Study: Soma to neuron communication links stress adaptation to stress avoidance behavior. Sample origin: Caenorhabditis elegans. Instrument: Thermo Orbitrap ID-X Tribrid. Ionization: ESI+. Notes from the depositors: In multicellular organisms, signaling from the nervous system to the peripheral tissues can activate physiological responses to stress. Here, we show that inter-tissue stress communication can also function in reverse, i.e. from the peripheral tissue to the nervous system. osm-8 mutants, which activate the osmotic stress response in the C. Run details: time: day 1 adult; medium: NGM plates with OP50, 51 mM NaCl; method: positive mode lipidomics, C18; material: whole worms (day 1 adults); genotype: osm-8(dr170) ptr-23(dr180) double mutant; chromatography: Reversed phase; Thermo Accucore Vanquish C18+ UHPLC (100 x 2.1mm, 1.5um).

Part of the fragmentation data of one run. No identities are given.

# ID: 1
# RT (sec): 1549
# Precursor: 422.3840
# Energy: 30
51.8516 / 100,
58.7593 / 76,
150.0683 / 90,
173.9268 / 83

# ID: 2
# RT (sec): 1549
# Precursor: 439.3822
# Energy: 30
81.0191 / 75,
89.0602 / 85,
199.2077 / 73,
202.8518 / 100,
280.8024 / 81

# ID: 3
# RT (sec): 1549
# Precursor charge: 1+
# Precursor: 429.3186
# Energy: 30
57.3741 / 44,
69.5833 / 43,
91.2332 / 50,
118.5400 / 40,
118.8486 / 44,
278.8072 / 40,
429.3208 / 100

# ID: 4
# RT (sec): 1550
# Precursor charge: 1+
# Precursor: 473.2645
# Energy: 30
59.0603 / 100,
76.8424 / 21,
146.5598 / 30,
150.3878 / 23,
150.8514 / 27

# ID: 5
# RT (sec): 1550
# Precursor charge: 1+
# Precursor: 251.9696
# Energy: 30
102.1278 / 100,
116.1402 / 26,
118.1229 / 24,
220.8335 / 23

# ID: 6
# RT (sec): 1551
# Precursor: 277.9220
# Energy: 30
53.4621 / 27,
58.0779 / 30,
107.9669 / 100,
146.1551 / 42

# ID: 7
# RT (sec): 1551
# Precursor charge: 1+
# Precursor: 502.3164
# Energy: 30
59.9260 / 40,
88.1117 / 100,
207.1464 / 42,
357.3662 / 42

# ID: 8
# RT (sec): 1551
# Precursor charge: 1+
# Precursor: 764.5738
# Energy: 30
102.1275 / 100,
105.1116 / 3,
170.8405 / 3,
234.7639 / 3

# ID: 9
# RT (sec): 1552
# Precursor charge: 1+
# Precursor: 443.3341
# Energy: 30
59.0516 / 13,
102.1276 / 12,
164.9578 / 12,
242.1326 / 14,
251.8914 / 11,
290.3576 / 14,
399.8159 / 12,
443.3340 / 100

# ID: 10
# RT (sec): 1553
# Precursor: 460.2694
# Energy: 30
88.1113 / 19,
119.0855 / 51,
159.0653 / 100,
383.3160 / 58

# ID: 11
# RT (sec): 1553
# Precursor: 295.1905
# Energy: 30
74.9200 / 99,
136.3713 / 89,
179.1644 / 100

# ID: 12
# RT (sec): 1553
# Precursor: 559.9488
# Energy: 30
99.3532 / 46,
99.4213 / 41,
163.4350 / 49,
543.9058 / 100
